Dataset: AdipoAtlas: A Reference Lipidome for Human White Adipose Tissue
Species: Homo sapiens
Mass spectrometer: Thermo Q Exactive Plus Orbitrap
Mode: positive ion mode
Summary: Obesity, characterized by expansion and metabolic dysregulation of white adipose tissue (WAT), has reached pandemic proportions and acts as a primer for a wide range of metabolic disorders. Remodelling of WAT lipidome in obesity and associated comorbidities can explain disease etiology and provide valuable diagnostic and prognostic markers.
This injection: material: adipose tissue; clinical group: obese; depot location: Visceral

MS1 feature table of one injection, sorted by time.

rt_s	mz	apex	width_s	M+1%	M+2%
210	299.162	5.0e5	12	20	-
210	214.095	7.4e5	48	-	-
212	214.084	8.0e5	10	-	-
214	304.300	1.1e6	13	22	-
214	437.299	5.1e5	12	17	-
214	305.168	8.5e5	12	19	-
215	233.211	1.4e6	11	15	-
215	214.084	8.6e5	16	-	-
215	452.322	6.2e5	12	28	-
216	436.296	1.6e6	12	-	-
216	218.129	1.3e6	12	14	-
216	388.212	5.7e5	12	28	-
217	163.075	3.6e6	14	11	-
217	343.154	2.1e6	14	23	-
217	360.180	9.5e5	14	27	-
217	277.237	5.7e5	11	17	-
218	103.956	1.1e6	25	-	-
218	119.086	7.9e5	15	14	-
219	100.076	5.7e6	10	-	-
219	102.092	3.3e6	98	-	-
222	284.222	7.2e5	11	-	-
224	309.206	2.0e6	13	20	-
224	101.080	5.8e5	127	-	-
226	155.047	2.9e6	11	5	-
226	312.230	2.4e6	10	16	-
226	450.204	5.1e5	12	27	35
227	433.178	6.1e5	11	26	-
228	516.259	6.6e5	12	-	-
231	247.227	1.9e6	17	-	-
231	308.279	1.1e6	18	-	-
231	264.253	7.2e5	17	-	-
233	118.065	2.2e6	43	-	-
234	216.085	5.6e6	107	-	-
234	141.000	3.1e6	40	-	-
234	214.084	9.1e5	9	-	-
234	345.204	6.0e5	10	20	-
234	323.222	2.2e6	10	21	-
234	291.253	7.7e5	17	-	-
234	286.238	6.8e5	14	23	-
235	313.143	7.4e5	11	-	-
235	289.216	1.2e6	11	24	-
236	220.935	8.3e5	109	-	-
238	305.211	1.9e6	11	26	-
239	268.263	3.7e6	13	20	-
239	269.247	1.4e6	12	21	-
240	296.258	5.4e5	11	-	-
241	588.718	6.3e5	20	-	-
242	146.980	4.1e6	36	-	-
244	223.096	1.1e6	7	-	-
244	515.341	8.1e5	22	-	-
244	588.382	5.7e5	18	-	-
245	206.089	4.9e6	3	-	-
245	529.682	1.2e6	20	-	-
245	214.084	8.5e5	8	-	-
245	251.200	7.7e5	10	-	-
245	214.095	7.6e5	20	-	-
245	500.331	6.9e5	10	-	-
245	786.006	6.2e5	16	-	-
245	545.026	5.9e5	23	-	-
245	603.393	5.8e5	13	-	-
245	719.466	1.8e6	22	-	-
245	253.143	6.2e5	11	-	-
246	742.482	6.4e5	19	-	-
246	121.029	1.3e6	4	-	-
246	279.232	8.3e5	16	-	-
247	146.980	3.7e6	8	-	-
247	631.413	1.7e6	20	-	-
247	223.096	1.6e6	8	16	-
247	719.967	1.5e6	20	-	-
247	559.032	1.2e6	20	20	-
247	763.492	1.1e6	22	49	-
247	785.505	7.4e5	17	39	-
247	559.701	6.3e5	18	-	-
247	603.058	5.3e5	7	-	-
248	141.000	2.8e6	4	-	-
248	697.954	1.5e6	20	48	-
248	259.190	1.4e6	11	15	-
248	544.692	1.2e6	21	-	-
248	214.084	8.0e5	7	-	-
249	741.479	1.6e6	19	76	-
249	573.708	1.1e6	14	77	-
249	279.149	6.2e5	12	-	-
249	763.993	8.7e5	17	18	-
249	676.443	6.5e5	16	-	-
249	530.350	5.0e5	21	53	-
250	121.029	2.0e6	4	-	-
250	544.357	1.4e6	21	-	-
250	720.469	8.3e5	17	-	-
250	151.030	6.8e5	12	-	-
250	543.863	5.5e5	16	-	-
250	167.034	1.6e6	10	-	-
250	587.387	1.3e6	20	70	-
250	559.367	1.0e6	22	-	-
251	273.185	2.8e6	11	-	-
251	697.453	2.5e6	19	-	-
251	675.439	2.3e6	20	69	-
251	653.426	2.1e6	21	74	-
251	631.915	1.2e6	19	18	-
251	565.374	1.1e6	16	-	-
251	579.293	2.7e6	9	37	8
251	121.029	2.5e6	5	7	-
251	530.016	9.8e5	22	-	-
251	330.264	8.1e5	10	25	-
252	190.050	2.4e6	7	10	-
252	609.400	1.5e6	19	35	-
252	515.006	1.0e6	25	21	-
252	209.081	4.6e6	10	12	-
252	191.070	3.3e6	10	-	-
252	265.143	1.2e6	10	-	-
252	342.167	8.3e5	10	-	-
252	515.675	5.6e5	5	-	-
253	382.370	6.8e5	11	-	-
253	205.091	5.2e5	7	-	-
253	102.092	2.5e6	3	-	-
253	279.151	1.5e6	7	17	-
253	521.348	5.6e5	17	36	-
254	118.065	2.3e6	11	-	-
254	149.020	1.2e6	3	-	-
254	214.084	8.5e5	12	-	-
254	543.361	6.9e5	19	-	-
254	381.367	3.2e6	12	-	-
254	609.902	1.2e6	20	-	-
254	303.232	5.5e5	13	-	-
255	632.417	6.2e5	9	-	-
255	500.665	5.5e5	18	-	-
256	499.335	5.9e5	11	-	-
258	214.085	7.7e5	10	-	-
258	450.379	6.1e5	10	27	-
258	103.956	1.2e6	68	-	-
260	214.084	7.2e5	6	-	-
261	286.238	7.1e5	11	22	-
262	399.250	1.4e6	11	18	-
263	323.222	5.3e5	11	-	-
265	338.230	9.8e5	11	-	-
267	316.248	9.2e5	11	19	-
267	214.084	8.6e5	8	-	-
268	264.253	1.4e6	11	16	-
268	291.253	7.0e5	13	-	-
269	216.085	5.5e6	17	-	-
269	247.227	4.2e6	11	15	-
269	308.279	8.9e5	12	19	-
269	118.065	2.2e6	8	-	-
269	214.095	8.2e5	33	-	-
272	214.084	7.9e5	8	-	-
273	100.076	5.4e6	8	-	-
274	149.023	3.0e6	42	-	-
275	498.400	5.0e5	17	31	-
276	330.264	2.1e6	11	19	-
276	494.324	1.2e6	17	27	-
277	130.086	7.2e5	10	-	-
277	310.238	3.6e6	10	-	-
277	283.149	1.5e6	11	-	-
277	352.246	1.0e6	11	17	-
278	454.374	6.7e5	18	30	-
279	311.241	7.4e5	10	-	-
279	107.050	6.9e5	11	-	-
280	214.084	8.4e5	8	-	-
280	410.347	7.8e5	18	23	-
281	366.321	6.7e5	18	25	-
282	214.084	8.9e5	12	-	-
282	556.369	5.8e5	13	28	-
284	534.858	5.4e5	13	-	-
286	512.343	1.6e6	12	51	-
286	534.356	9.5e5	13	18	-
286	490.330	2.0e6	12	51	-
287	329.211	1.6e6	10	-	-
287	468.317	2.3e6	11	47	-
288	269.190	5.8e5	11	25	-
288	446.303	2.2e6	12	15	-
289	874.573	5.3e5	10	-	-
290	424.290	1.3e6	12	50	-
290	830.546	9.1e5	10	39	12
290	341.211	6.0e5	9	-	-
291	301.216	1.6e6	9	24	-
291	446.805	9.5e5	12	-	-
291	402.277	6.2e5	8	34	-
292	214.084	8.1e5	6	-	-
292	492.345	7.0e5	11	57	-
293	786.520	1.0e6	12	50	-
293	742.494	1.0e6	12	41	11
293	470.332	1.1e6	9	53	-
294	419.316	6.1e5	12	-	-
294	698.468	1.1e6	9	36	-
294	654.442	8.7e5	9	31	7
295	448.319	1.5e6	8	44	-
295	610.416	5.7e5	10	34	-
296	146.980	4.2e6	45	-	-
296	302.297	5.5e5	11	-	-
297	216.085	5.8e6	26	-	-
297	426.306	1.6e6	9	51	-
298	790.552	7.0e5	10	36	-
298	404.293	7.9e5	8	48	-
300	214.084	8.6e5	8	-	-
301	540.374	5.0e5	11	26	-
301	146.980	3.9e6	6	-	-
301	702.499	1.2e6	11	39	12
301	114.092	1.1e6	262	-	-
301	746.526	1.1e6	11	41	-
303	332.331	8.2e5	12	-	-
303	141.000	3.3e6	74	-	-
